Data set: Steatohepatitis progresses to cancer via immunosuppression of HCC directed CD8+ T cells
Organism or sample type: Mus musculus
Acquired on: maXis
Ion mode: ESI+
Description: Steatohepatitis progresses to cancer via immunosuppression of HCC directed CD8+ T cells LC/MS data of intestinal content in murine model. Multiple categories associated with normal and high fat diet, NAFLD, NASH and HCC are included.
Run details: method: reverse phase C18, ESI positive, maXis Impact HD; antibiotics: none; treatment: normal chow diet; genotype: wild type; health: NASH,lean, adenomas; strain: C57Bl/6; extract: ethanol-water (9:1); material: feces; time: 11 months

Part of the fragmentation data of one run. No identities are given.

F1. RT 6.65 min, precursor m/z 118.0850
118.084 999
112.950 84

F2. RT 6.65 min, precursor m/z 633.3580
633.358 999
130.082 101
85.028 100
318.299 72
147.115 69
93.065 53
131.085 53
145.102 51
318.043 51
264.077 48
354.996 48
109.106 45
242.122 45
378.099 45
504.326 45
237.120 44
571.248 44
552.310 43

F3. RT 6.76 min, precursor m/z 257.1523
225.131 999
234.137 849
246.144 815
237.141 241
255.152 231
216.124 171
184.090 123
207.121 119
197.099 114
243.136 109
198.112 106
93.070 96
161.130 93
81.069 92
170.075 82
141.052 80
171.083 80
217.074 80

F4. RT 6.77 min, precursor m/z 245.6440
197.100 999
169.018 590
226.137 590
131.087 530
95.087 515
138.046 515
184.976 515
167.055 500
177.082 484
225.826 484
243.139 469
136.987 439
147.115 439
149.127 439
154.945 439
170.152 409
198.102 409
225.134 409

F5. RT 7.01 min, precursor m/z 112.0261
97.011 999
88.004 588
98.021 551
112.028 433
89.001 411
93.020 250
100.998 242
99.021 235
107.014 235
84.019 220
109.020 198

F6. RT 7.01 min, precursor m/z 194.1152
194.115 999
135.044 227
120.081 122
131.953 97
100.987 91
185.101 74
92.963 57
143.079 57
164.981 57
154.024 37
173.031 31

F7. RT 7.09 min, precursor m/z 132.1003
132.098 999
86.096 796
112.026 96
114.090 93
100.021 75

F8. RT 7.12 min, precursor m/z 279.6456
240.096 999
184.070 768
124.998 307
112.990 278
136.930 178
181.026 169
118.918 152
131.003 143
192.903 137
210.087 131
175.028 126
180.953 126
257.106 126
162.938 114
86.097 105
263.030 102
241.096 99
258.039 99

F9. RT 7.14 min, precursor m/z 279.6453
240.099 999
124.997 435
184.069 320
241.092 212
131.001 165
180.956 129
264.829 126
119.017 122
245.143 119
86.091 111
227.058 104
181.961 97
198.966 97
223.039 97
112.984 93
117.069 93
195.102 93
211.968 93

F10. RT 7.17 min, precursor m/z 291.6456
184.072 999
198.971 632
240.098 477
104.100 387
270.114 380
124.995 264
211.067 258
254.993 258
249.944 251
154.941 232
200.888 226
181.033 193
255.131 193
264.106 187
191.038 180
217.136 180
241.095 174
97.991 168

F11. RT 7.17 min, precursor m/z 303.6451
284.295 999
240.097 944
184.071 845
124.997 642
285.301 617
192.952 419
279.261 376
266.283 364
86.095 284
149.010 284
181.024 284
241.088 284
118.916 253
166.060 247
177.049 240
162.942 234
112.988 228
158.040 228

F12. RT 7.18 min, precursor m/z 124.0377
124.037 999
81.941 86
78.033 57
116.990 47

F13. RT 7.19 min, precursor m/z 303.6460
284.291 999
240.092 606
184.074 542
192.955 480
118.918 409
136.932 377
285.298 322
104.105 307
216.985 307
209.131 267
171.012 244
246.949 244
228.974 236
123.073 228
151.004 228
258.055 228
140.107 220
190.961 220

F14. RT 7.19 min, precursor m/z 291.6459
146.007 999
104.104 805
269.148 805
207.048 777
212.128 777
258.086 777
272.145 777
83.085 749
153.002 749
176.917 749
179.030 749
149.020 721
151.110 694
170.904 666
218.921 666
228.925 666
275.148 666
118.922 638

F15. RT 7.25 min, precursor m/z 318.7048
307.197 999
307.698 346
308.195 116
131.083 104
257.163 93
295.697 92
266.166 89
307.157 85
316.199 71
135.114 65
316.703 65
109.098 62
201.161 62
133.097 60
151.148 60
239.157 57
147.110 54
189.160 54

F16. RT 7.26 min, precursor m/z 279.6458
184.071 999
240.098 847
112.990 423
124.997 370
162.940 351
104.110 337
130.996 304
154.941 298
180.951 298
118.919 278
172.951 278
198.968 251
166.055 238
192.953 238
83.092 225
249.112 218
246.999 199
105.107 192

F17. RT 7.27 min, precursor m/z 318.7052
307.197 999
307.700 614
316.202 309
266.169 146
248.161 134
286.682 104
295.688 95
308.198 92
296.193 86
316.706 84
107.086 82
97.990 64
239.156 60
257.157 54
304.695 45
309.183 40
125.096 39
257.117 37

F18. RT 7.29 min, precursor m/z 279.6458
240.102 999
251.081 974
228.980 542
81.070 481
108.993 432
241.105 407
165.029 382
210.048 370
230.001 370
115.071 358
233.120 358
216.971 345
217.983 345
136.930 333
263.219 333
105.068 321
184.067 321
248.108 321

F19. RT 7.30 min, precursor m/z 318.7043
307.195 999
307.698 772
316.202 376
308.197 261
163.026 256
298.879 232
257.166 222
123.063 193
129.063 193
109.103 159
307.902 159
239.163 154
263.089 150
306.180 140
95.084 135
201.098 135
271.146 135
97.992 125

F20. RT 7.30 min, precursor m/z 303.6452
212.238 999
118.921 874
265.110 780
85.089 749
265.007 749
104.105 733
283.290 640
91.050 593
251.092 593
207.132 546
184.068 515
262.238 515
124.893 500
208.160 500
93.070 468
154.942 468
171.000 437
229.062 406

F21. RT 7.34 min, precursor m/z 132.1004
132.100 999
86.096 351
87.072 88
119.013 75
115.948 62

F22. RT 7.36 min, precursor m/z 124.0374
124.038 999
96.045 61
101.947 52
79.054 41
115.969 35
84.963 31

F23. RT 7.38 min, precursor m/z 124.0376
124.038 999
91.028 77
113.961 71
80.008 62
115.962 30

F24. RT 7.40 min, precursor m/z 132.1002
86.096 999
132.100 541
112.031 84
108.998 76

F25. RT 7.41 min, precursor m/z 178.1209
178.117 999
126.974 223
149.006 215
116.984 210
119.050 145
158.975 123
117.932 118
153.933 114
118.961 110
135.914 101
131.001 88
119.029 83
132.969 79
160.947 66
137.080 61
167.016 61
160.031 48

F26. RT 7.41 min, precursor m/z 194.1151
194.116 999
130.997 269
135.044 174
177.023 121
146.992 117
153.125 98
155.977 91
149.008 87
185.030 79
128.960 57
137.096 57
167.013 53

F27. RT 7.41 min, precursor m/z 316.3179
316.318 999
298.309 367
184.074 129
285.995 102
254.872 100
263.147 100
154.999 92
255.294 89
139.145 87
118.967 84
125.995 84
195.978 84
294.160 84
115.028 79
298.254 79
268.841 73
123.111 71
137.099 71

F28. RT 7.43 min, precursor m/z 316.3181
316.316 999
298.308 279
280.302 179
268.303 163
206.046 113
170.991 106
238.252 103
248.093 103
303.121 103
254.276 97
138.046 85
239.237 81
303.676 81
107.085 78
199.968 75
227.130 75
273.057 75
299.280 75

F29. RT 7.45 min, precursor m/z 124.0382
124.037 999
101.991 54
81.937 41
112.014 41
107.059 35
113.967 29

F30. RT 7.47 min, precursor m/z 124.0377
124.038 999
84.961 40

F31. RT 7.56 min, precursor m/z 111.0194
97.009 999
87.004 684
96.008 589
88.003 505
106.015 392
99.014 375
109.017 202
98.013 190
77.999 178
78.999 178
79.998 178
96.989 149

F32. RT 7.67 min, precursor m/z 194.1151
194.116 999
135.040 260
89.058 110
152.114 104
131.000 87
136.952 78
177.051 69
143.971 61
107.049 52
152.931 52
187.990 52
111.944 49
136.049 38

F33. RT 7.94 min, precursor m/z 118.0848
118.086 999
88.007 81
76.933 47

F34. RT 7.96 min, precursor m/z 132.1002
132.100 999
86.096 736
112.028 170
87.101 128
101.009 128
111.016 111
121.028 104
113.960 97
112.993 73
91.040 45
120.010 42

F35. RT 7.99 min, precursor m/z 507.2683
507.270 999
184.071 329
104.106 139
195.001 110
176.991 104
313.271 76
365.302 37
504.404 33
124.995 33
415.219 32
489.249 28
166.059 26
462.076 22
314.284 17
354.257 17
367.281 17
488.317 17
269.037 16

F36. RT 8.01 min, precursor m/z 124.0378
124.037 999
113.965 61

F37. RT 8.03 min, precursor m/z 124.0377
124.038 999
99.946 149
84.960 102
110.995 77
80.048 72
116.946 64

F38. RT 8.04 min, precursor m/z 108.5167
98.013 999
87.002 763
96.009 404
86.988 382
97.951 270

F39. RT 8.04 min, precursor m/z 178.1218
178.120 999
119.049 130
163.995 101
105.071 98
96.969 82
154.942 63
162.137 63
159.987 60
77.002 57
153.937 57
156.969 51
159.074 51

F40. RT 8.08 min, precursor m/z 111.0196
87.004 999
109.017 677
97.009 572
106.014 336
88.003 327
79.000 312
99.011 307
89.001 259
93.004 211
96.008 211
101.011 168
99.954 163
106.034 154
77.998 149
87.102 144
100.013 135
99.110 130

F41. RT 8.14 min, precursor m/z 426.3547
426.352 999
85.028 294
146.105 120
367.283 116
317.243 94
157.123 76
203.126 76
135.037 74
343.200 69
205.156 67
367.016 65
407.312 65
150.008 62
157.043 62
225.049 62
235.926 62
310.273 62
390.054 62

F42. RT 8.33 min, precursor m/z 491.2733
491.274 999
176.991 109
251.025 83
195.001 45
399.229 28
368.149 18
115.033 15
473.254 14
83.083 13
417.243 13
126.129 12
382.991 11
439.009 11
235.037 10
144.978 10
248.010 10
176.112 9
329.093 9

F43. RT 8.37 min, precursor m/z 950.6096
482.322 999
341.303 601
483.326 334
342.306 116
464.308 84
421.273 75
310.306 68
465.312 52
484.322 48
337.269 41
801.496 35
155.008 33
311.310 33
947.502 31
158.145 27
363.280 27
587.229 27
267.263 25

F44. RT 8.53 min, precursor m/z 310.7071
299.199 999
299.700 365
231.155 243
292.265 226
308.202 226
240.160 213
287.691 183
249.171 141
97.992 137
308.707 102
288.192 94
300.202 94
161.129 78
296.702 75
258.170 63
211.142 54
139.022 52
293.255 46

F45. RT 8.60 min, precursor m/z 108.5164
98.512 999
87.004 141
89.506 115
104.154 105
99.513 102
85.510 99
98.160 95
96.008 85
97.512 66

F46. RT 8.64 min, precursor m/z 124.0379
124.037 999
115.963 91
91.025 86
109.949 86
113.959 81
99.933 48

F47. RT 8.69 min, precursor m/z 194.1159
194.114 999
135.045 323
134.081 143
129.025 122
152.969 92
140.949 88
170.959 85
131.001 82
177.146 82
176.977 78
136.043 68
165.126 58
170.015 58
151.933 48
190.992 44

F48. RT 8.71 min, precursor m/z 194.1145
194.116 999
135.043 379
152.932 144
133.026 105
147.962 93
120.952 66
150.983 66
170.938 63
187.962 54

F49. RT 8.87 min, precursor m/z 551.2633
551.264 999
523.271 115
435.216 69
524.270 55
495.262 37
407.222 36
508.241 36
536.273 34
223.122 34
131.072 32
423.249 30
536.233 29
527.503 29
525.269 26
420.736 26
420.235 25
436.232 24
548.520 24

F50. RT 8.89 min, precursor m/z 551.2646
551.266 999
523.271 123
463.215 108
496.258 80
423.245 74
536.243 68
407.227 65
393.205 59
287.186 57
436.232 55
495.279 55
355.164 54
513.264 54
486.154 52
523.223 52
406.212 51
330.884 49
411.944 49

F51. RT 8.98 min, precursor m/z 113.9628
113.963 999
99.006 243
100.129 150
101.013 150
102.008 133
90.949 53

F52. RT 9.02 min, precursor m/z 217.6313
197.119 999
206.123 863
131.002 590
149.010 559
167.020 284
95.085 235
81.067 168
215.127 123
176.950 86
123.115 78
117.954 75
203.209 73
84.959 65
98.974 63
109.100 56
177.111 52
127.111 49
137.130 49

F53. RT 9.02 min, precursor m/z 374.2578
374.257 999
337.201 299
130.999 162
149.011 108
319.195 106
206.122 90
167.022 87
263.230 84
245.221 74
338.204 71
243.142 61
223.048 58
355.209 51
264.249 36
81.069 35
109.103 35
227.093 33
197.119 33

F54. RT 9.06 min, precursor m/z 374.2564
374.258 999
337.204 273
149.009 154
319.189 116
130.998 104
112.027 103
223.033 81
197.109 75
337.283 68
355.202 68
242.247 61
206.119 58
356.049 58
353.128 56
243.142 55
268.262 55
320.200 55
137.130 53

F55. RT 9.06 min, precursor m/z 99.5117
97.009 999
88.005 657
87.004 622
88.036 324
90.948 237
96.007 237
89.006 123

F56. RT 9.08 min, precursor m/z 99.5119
87.004 999
96.013 999
97.012 869
78.001 608
88.006 456
78.994 261

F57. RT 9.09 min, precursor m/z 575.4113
575.414 999
535.272 203
385.349 39
149.014 37
320.799 37
527.033 37
217.087 34
241.017 33
412.210 33
520.234 32
442.040 31
157.124 30
375.889 29
421.225 29
442.975 29
521.987 27
523.878 27
564.823 27

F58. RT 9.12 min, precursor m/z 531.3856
531.386 999
341.300 81
337.207 47
492.739 47
529.374 47
299.071 44
310.115 42
492.023 42
185.074 41
313.128 41
451.307 41
278.217 39
297.090 39
332.221 37
454.117 36
144.064 35
257.976 35
458.205 35

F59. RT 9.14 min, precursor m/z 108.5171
96.010 999
86.009 552
77.001 358
87.005 313

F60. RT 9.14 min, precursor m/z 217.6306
197.120 999
206.122 498
131.000 223
167.021 171
149.008 149
112.989 101
95.087 82
215.125 79
176.954 69
173.962 64
197.198 61
153.132 57
135.115 53
169.019 52
135.932 50
118.939 49
207.123 49
98.976 47
